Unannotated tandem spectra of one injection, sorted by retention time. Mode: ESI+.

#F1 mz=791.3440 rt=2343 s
**dominant [50-100%]** 184.0750; 519.5370; 495.4431; 493.3621
**intermediate [15-50%]** 547.5731; 521.4161; 575.5510; 577.5421; 315.3521; 95.1250; 549.4490
**minor [0-15%]** 314.3550; 775.3561; 121.1510

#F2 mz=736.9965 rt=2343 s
**dominant [50-100%]** 658.9750; 468.8271; 384.7340
**intermediate [15-50%]** 426.7061; 514.8721; 620.0811; 553.0690; 510.8351; 537.9090; 441.7290; 511.2500; 619.7690; 525.7590; 568.0161

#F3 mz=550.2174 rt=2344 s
**dominant [50-100%]** 384.8140; 426.8581
**intermediate [15-50%]** 468.8560; 356.7291
**minor [0-15%]** 510.8890; 239.0290; 240.0681; 222.0250; 383.7780; 425.8250; 224.0480; 223.0110; 225.9260; 227.0960

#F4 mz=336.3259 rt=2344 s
**dominant [50-100%]** 68.9321; 149.0331; 81.0650; 95.1100; 301.3481; 319.3290; 97.0380; 56.9621; 82.9930
**intermediate [15-50%]** 161.1200; 120.9790; 89.0120; 151.1281; 150.0401

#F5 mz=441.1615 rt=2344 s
**dominant [50-100%]** 98.9430
**intermediate [15-50%]** 352.0811; 356.6670
**minor [0-15%]** 158.9570; 381.1860; 370.9120; 123.0410; 203.1390; 95.0280; 181.1251; 70.9460; 57.0020; 399.0010; 385.1710

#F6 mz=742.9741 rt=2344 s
**dominant [50-100%]** 619.8940; 538.0010; 510.8860; 495.8020; 184.0490
**intermediate [15-50%]** 426.7650; 411.7310; 468.7570; 469.4491; 454.0570; 467.8000; 577.6381; 524.8981; 398.6960

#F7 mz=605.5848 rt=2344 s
**dominant [50-100%]** 571.5361; 299.3000; 300.3020
**intermediate [15-50%]** 346.3121; 347.2761
**minor [0-15%]** 121.1621; 273.3021; 80.9710; 109.1200; 570.5100; 95.0780; 110.0860; 74.0020; 265.2511

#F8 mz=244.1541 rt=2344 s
**dominant [50-100%]** 55.0021; 82.9781
**intermediate [15-50%]** 72.9041; 159.8251
**minor [0-15%]** 216.0381; 226.1470; 160.2030; 111.9910; 163.1951; 58.0121; 188.1340; 68.9590; 57.0140; 198.0790

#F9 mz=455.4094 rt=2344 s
**dominant [50-100%]** 231.0500
**intermediate [15-50%]** 357.7371; 167.0870; 149.1750; 71.0810; 437.1951; 202.1351; 56.9361; 96.9860
**minor [0-15%]** 195.1901; 213.1940; 413.7920; 111.0350; 101.1011

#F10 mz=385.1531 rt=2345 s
**dominant [50-100%]** 227.1100
**intermediate [15-50%]** 225.0660; 358.7090; 241.0710; 221.0391; 91.0530; 226.0290; 301.0521; 222.9600; 167.0110; 149.0350
**minor [0-15%]** 238.9781; 228.8721; 222.0721

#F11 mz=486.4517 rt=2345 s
**dominant [50-100%]** 60.0111
**intermediate [15-50%]** 486.4471
**minor [0-15%]** 109.1170; 374.9980; 359.0280; 228.0820; 401.7370; 442.1611; 97.0940; 384.7990; 100.0461; 405.2440; 415.2940; 371.2780

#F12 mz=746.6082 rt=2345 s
**dominant [50-100%]** 184.0610
**minor [0-15%]** 185.0381; 287.2231; 623.6270; 146.8940; 601.5750; 286.0291

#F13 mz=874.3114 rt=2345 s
**dominant [50-100%]** 314.3281
**minor [0-15%]** 184.0771; 314.7970; 313.9710; 750.3591

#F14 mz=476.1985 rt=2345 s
**dominant [50-100%]** 142.0090
**intermediate [15-50%]** 372.1870; 226.9290; 225.0820; 223.0940; 301.9760; 285.3060; 297.0291; 226.1130; 242.0690; 135.1380; 224.0841; 88.1091; 202.0590

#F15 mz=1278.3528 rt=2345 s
**dominant [50-100%]** 300.9791; 221.1621; 356.9550; 360.9330; 355.9961; 239.0870; 285.0301; 359.0580; 224.8710; 359.8900
**intermediate [15-50%]** 354.8660; 302.0580; 299.3470; 345.0090

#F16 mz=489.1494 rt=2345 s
**dominant [50-100%]** 105.0700; 411.1211
**intermediate [15-50%]** 123.0170; 418.9630; 377.0270; 328.1930; 433.1660; 401.0350; 74.1080
**minor [0-15%]** 166.9910; 119.1340; 471.2831; 401.3690; 327.3290

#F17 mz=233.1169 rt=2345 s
**dominant [50-100%]** 56.9831; 177.0880
**intermediate [15-50%]** 121.1500; 187.1930; 159.0021; 178.0390; 145.0800; 191.0290; 107.0660; 215.1450; 105.0290; 149.0520; 175.1480; 95.1310

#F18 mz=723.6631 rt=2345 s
**dominant [50-100%]** 369.3900; 599.4520
**intermediate [15-50%]** 146.8990; 161.0841; 577.5170; 664.4951
**minor [0-15%]** 540.5120; 175.1650; 95.1201; 149.1550; 243.1050; 663.4260; 705.6090; 97.0171

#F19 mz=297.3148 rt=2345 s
**dominant [50-100%]** 227.0081
**intermediate [15-50%]** 56.9341; 225.0670; 68.9830; 83.0421; 54.9131; 91.0380; 81.0431; 73.0370; 97.0990; 95.0560; 121.0900; 225.9940; 71.0710

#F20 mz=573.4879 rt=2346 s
**dominant [50-100%]** 95.0500; 66.9601; 82.9771; 109.1080; 121.1240; 237.2061
**intermediate [15-50%]** 123.0600; 135.1230; 97.1021; 69.0231; 263.1880; 93.0510; 107.1340; 111.0731

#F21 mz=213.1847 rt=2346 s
**dominant [50-100%]** 69.0321; 57.0171; 156.9701
**intermediate [15-50%]** 54.9410; 83.1191; 185.0400; 141.0430; 110.9730; 98.9380; 95.0561; 139.0310; 153.0960; 97.0560; 126.0470

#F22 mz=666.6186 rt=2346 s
**dominant [50-100%]** 369.3300; 542.6160
**intermediate [15-50%]** 458.8401; 554.5540; 648.6830; 369.6821; 497.2591; 624.8290; 514.7661; 553.4110; 109.0690; 500.6740; 146.9721; 94.9290

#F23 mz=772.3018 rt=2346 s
**dominant [50-100%]** 184.0580
**intermediate [15-50%]** 239.0240; 224.9750
**minor [0-15%]** 221.0270; 299.0710; 295.0970; 369.0721; 149.0600; 167.0150; 268.2071; 227.1361

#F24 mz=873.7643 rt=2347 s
**dominant [50-100%]** 873.7720; 575.4551; 601.5230
**intermediate [15-50%]** 576.4780; 602.4641; 574.4420; 576.8510; 81.0730; 600.4321
**minor [0-15%]** 95.0560; 573.5820; 574.8620; 602.8781; 123.0800

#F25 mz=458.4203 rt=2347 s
**dominant [50-100%]** 127.0930; 308.3300; 203.1300; 181.1210
**intermediate [15-50%]** 199.0820; 109.1480
**minor [0-15%]** 153.0560; 184.9370; 158.9530; 89.0470; 217.0490; 70.9540; 307.9190; 85.0480

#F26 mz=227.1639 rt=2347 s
**dominant [50-100%]** 55.0131
**intermediate [15-50%]** 83.0950; 72.9421
**minor [0-15%]** 100.0410; 209.0760; 68.9781

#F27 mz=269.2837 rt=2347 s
**dominant [50-100%]** 99.0181
**intermediate [15-50%]** 54.9851
**minor [0-15%]** 56.9770; 83.0170; 68.9971; 97.0571; 135.0090; 195.1891; 95.1060

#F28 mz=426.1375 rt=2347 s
**dominant [50-100%]** 355.7410
**intermediate [15-50%]** 229.0450
**minor [0-15%]** 101.0660; 383.9510; 271.0510; 184.0981; 349.0251; 369.7960; 289.1161; 83.9911; 284.7380; 85.0440; 331.8140; 236.1230

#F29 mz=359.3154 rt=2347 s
**dominant [50-100%]** 99.0171
**intermediate [15-50%]** 100.0230
**minor [0-15%]** 270.1771; 226.1470; 80.9841; 70.9710; 57.0101; 341.2320; 95.0410; 177.1200; 269.0940; 123.1630; 109.1211; 97.0440

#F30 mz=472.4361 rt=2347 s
**dominant [50-100%]** 231.0500; 102.0440
**intermediate [15-50%]** 213.0800; 88.0661; 406.6911; 374.4580; 385.0600; 80.9670; 127.1561; 357.1420
**minor [0-15%]** 153.0520; 122.8891; 74.0450; 375.1240

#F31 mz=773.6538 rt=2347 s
**dominant [50-100%]** 184.0090
**intermediate [15-50%]** 508.9500; 185.0491
**minor [0-15%]** 540.8750; 713.9850; 466.8680; 424.8070; 576.9371; 382.8950; 649.4890; 603.8541; 481.9330; 513.0060; 524.8790

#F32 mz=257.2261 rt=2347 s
**dominant [50-100%]** 57.0230
**intermediate [15-50%]** 71.0290; 201.0850; 183.0840; 109.1000; 95.0921; 133.1391; 159.0900; 211.1450; 83.0160; 142.1810; 107.9950; 69.0321; 141.0860

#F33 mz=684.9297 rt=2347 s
**dominant [50-100%]** 430.1320; 360.1210
**intermediate [15-50%]** 552.9771; 356.0450; 358.8460; 429.1570; 359.1630; 621.4670; 355.3130; 518.7061; 299.0620; 667.1461; 510.9321; 519.1720

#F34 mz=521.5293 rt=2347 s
**dominant [50-100%]** 521.5341
**intermediate [15-50%]** 184.0871; 81.0651
**minor [0-15%]** 123.1620; 121.0180; 83.0990; 57.0040; 70.9940; 97.1220; 135.0860; 85.0800; 69.0300; 185.0610; 102.1420

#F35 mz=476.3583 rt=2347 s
**dominant [50-100%]** 239.0660; 221.0531; 225.0591; 299.0861; 295.1041; 369.1830; 149.0280
**intermediate [15-50%]** 166.9241; 381.3710; 313.0750; 281.0610
**minor [0-15%]** 73.0060; 355.1260; 227.0531

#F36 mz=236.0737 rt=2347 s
**dominant [50-100%]** 218.9821
**intermediate [15-50%]** 95.0940; 140.9630; 56.9631; 180.1490; 104.0950
**minor [0-15%]** 179.1591; 77.0170; 58.0130; 104.9980; 55.9240; 133.1380; 171.0361; 107.0291

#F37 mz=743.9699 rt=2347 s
**dominant [50-100%]** 538.8840; 620.8990; 511.8250
**intermediate [15-50%]** 496.9211; 454.7030; 183.9661; 412.7260; 469.8180; 413.0500
**minor [0-15%]** 385.0251; 468.7520; 578.7761; 526.1780; 400.4651

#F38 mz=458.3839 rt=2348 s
**dominant [50-100%]** 127.0750; 308.2150; 203.1350; 181.1080
**intermediate [15-50%]** 153.1181; 199.1220; 217.0060
**minor [0-15%]** 102.0700; 185.1780; 87.9390; 355.7300; 121.0440; 84.0520; 381.1820

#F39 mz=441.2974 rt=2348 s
**dominant [50-100%]** 99.0510
**intermediate [15-50%]** 352.1281
**minor [0-15%]** 381.1850; 159.0680; 95.0840; 247.1471; 135.1251; 109.0461; 181.1891; 315.1070; 81.0630; 152.9300; 71.0940; 97.0610

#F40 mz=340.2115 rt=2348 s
**dominant [50-100%]** 56.9320; 100.0370; 213.1220; 210.1860; 221.0960
**intermediate [15-50%]** 83.0650; 267.1131; 165.0370; 149.1040; 326.3530; 68.9670; 193.0151; 277.1550; 102.1060

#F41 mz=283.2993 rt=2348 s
**dominant [50-100%]** 142.1250
**intermediate [15-50%]** 88.1080
**minor [0-15%]** 54.9481

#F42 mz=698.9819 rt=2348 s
**dominant [50-100%]** 239.0540; 225.0360
**intermediate [15-50%]** 370.1850; 300.0551; 240.0730; 295.0891; 299.0230; 296.1991; 221.9721; 226.0721; 149.0310; 635.0830; 220.9490
**minor [0-15%]** 368.8760

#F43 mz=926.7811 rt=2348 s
**dominant [50-100%]** 100.0610
**intermediate [15-50%]** 646.5681; 624.6040; 621.4810; 645.3410
**minor [0-15%]** 108.9741; 622.4371; 573.5781; 602.4890; 623.5760; 644.3760; 339.3800; 648.4450; 325.1350

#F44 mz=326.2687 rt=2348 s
**dominant [50-100%]** 241.9990; 58.9540
**intermediate [15-50%]** 71.0240; 56.8971; 121.0910; 117.0980; 84.9800; 183.0481; 309.1660
**minor [0-15%]** 266.1470; 147.0570; 123.0270; 179.0540; 69.0991

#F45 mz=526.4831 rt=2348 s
**dominant [50-100%]** 100.1300
**intermediate [15-50%]** 102.1290; 327.1290; 133.0601; 476.1501; 104.1420; 89.0990; 400.7021; 183.8861; 442.8610; 123.0491; 284.1660
**minor [0-15%]** 473.3531; 356.7230

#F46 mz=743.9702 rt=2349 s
**dominant [50-100%]** 183.9910
**intermediate [15-50%]** 539.8810; 512.9140; 622.0181; 497.9030; 621.6880
**minor [0-15%]** 428.8310; 413.4341; 484.6811; 497.2191; 385.8600; 413.8311; 427.5150; 603.5360

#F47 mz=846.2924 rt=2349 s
**dominant [50-100%]** 548.5400; 549.4681
**intermediate [15-50%]** 601.5380; 547.5400; 600.5240; 239.0200; 221.1080; 224.9360; 95.1010; 574.4700
**minor [0-15%]** 81.0300; 298.9601; 295.2141; 600.8810

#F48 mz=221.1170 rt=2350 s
**dominant [50-100%]** 90.9771; 73.0591; 92.0150; 73.9740
**minor [0-15%]** 166.0640; 137.9950; 180.0590; 162.0330; 57.9330; 94.9810; 164.8650; 57.0380; 194.0791; 179.0040

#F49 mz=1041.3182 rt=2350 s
**dominant [50-100%]** 552.9401; 510.8230
**intermediate [15-50%]** 525.8380; 384.7310; 356.6870; 426.7081; 468.8321; 585.0630; 357.1170; 441.8850; 399.9171; 483.6510
**minor [0-15%]** 699.1091; 550.8360

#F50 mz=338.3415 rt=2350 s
**dominant [50-100%]** 57.0400; 213.1500; 227.1440
**intermediate [15-50%]** 284.1930; 97.1140; 210.1260; 249.2650; 82.9760; 193.1810; 71.0650; 209.1711; 54.9850; 181.9660; 102.0540

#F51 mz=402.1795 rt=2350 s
**dominant [50-100%]** 99.0311; 226.0000; 296.0390; 225.0200; 240.1160
**intermediate [15-50%]** 239.1210; 222.0860; 299.9701; 171.0901; 100.0650; 314.1330; 221.0280; 299.0720; 166.9310

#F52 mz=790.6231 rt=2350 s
**dominant [50-100%]** 184.0860
**intermediate [15-50%]** 185.0401
**minor [0-15%]** 85.9901; 185.9760; 731.5480; 124.8440; 607.4941; 585.6480

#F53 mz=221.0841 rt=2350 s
**dominant [50-100%]** 149.0500
**intermediate [15-50%]** 72.9550; 91.0670
**minor [0-15%]** 93.0510; 177.0121; 57.0390; 74.9041; 208.9700; 205.1660; 121.0970; 107.0950; 95.0940; 135.1671; 181.0420

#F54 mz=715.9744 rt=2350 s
**dominant [50-100%]** 510.9710; 426.7750; 384.7730; 468.8571; 578.9830
**intermediate [15-50%]** 514.8621; 606.0170; 483.8430; 542.8880; 441.8890; 356.7400; 399.7760; 591.9900; 564.0081

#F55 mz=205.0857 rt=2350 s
**dominant [50-100%]** 150.1410
**intermediate [15-50%]** 178.0510; 163.9800; 146.1091; 164.9790; 149.0470; 187.9560; 88.0580; 118.9680; 135.0370; 133.0781; 118.1031; 135.9941; 107.1030

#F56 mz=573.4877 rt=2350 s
**dominant [50-100%]** 81.0780; 95.1171; 66.9510; 109.1350
**intermediate [15-50%]** 69.0041; 135.0600; 123.0960; 97.0940; 121.0590; 237.2850; 137.0900; 263.1870; 82.0711; 111.1340

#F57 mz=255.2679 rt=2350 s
**dominant [50-100%]** 56.9570; 199.0450; 195.1271; 68.9731; 71.0190; 83.0590
**intermediate [15-50%]** 97.0860; 95.1140; 157.0271; 98.9980; 123.1070; 213.1650; 54.9141; 135.0790

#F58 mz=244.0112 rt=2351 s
**dominant [50-100%]** 83.1070; 54.9451
**intermediate [15-50%]** 73.0210
**minor [0-15%]** 159.9090; 215.9250; 188.0760; 141.1080; 226.1070; 111.9950; 81.0410; 114.0880; 180.0890; 129.9661; 163.0210

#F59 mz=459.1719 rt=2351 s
**dominant [50-100%]** 158.9910; 383.3640; 226.0690; 225.0751; 167.0880
**intermediate [15-50%]** 239.1001; 149.0311; 240.0200; 221.0760; 299.0590; 221.9460; 300.1320; 73.0250; 299.8160

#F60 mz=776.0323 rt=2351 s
**dominant [50-100%]** 510.9640; 426.7950; 542.9451; 715.9780; 468.8070
**intermediate [15-50%]** 384.7530; 578.8930; 605.9280; 483.8970; 552.9670; 316.3110; 514.7120; 441.7990; 315.2961

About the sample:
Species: Homo sapiens
Mass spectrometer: Orbitrap Eclipse
Method: MS/MS in quadrupole linear ion trap
Material: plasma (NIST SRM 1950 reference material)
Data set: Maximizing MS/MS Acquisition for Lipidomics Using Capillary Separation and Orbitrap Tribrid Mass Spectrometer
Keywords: lipidomics, nanoLC, tribrid instrument
MassIVE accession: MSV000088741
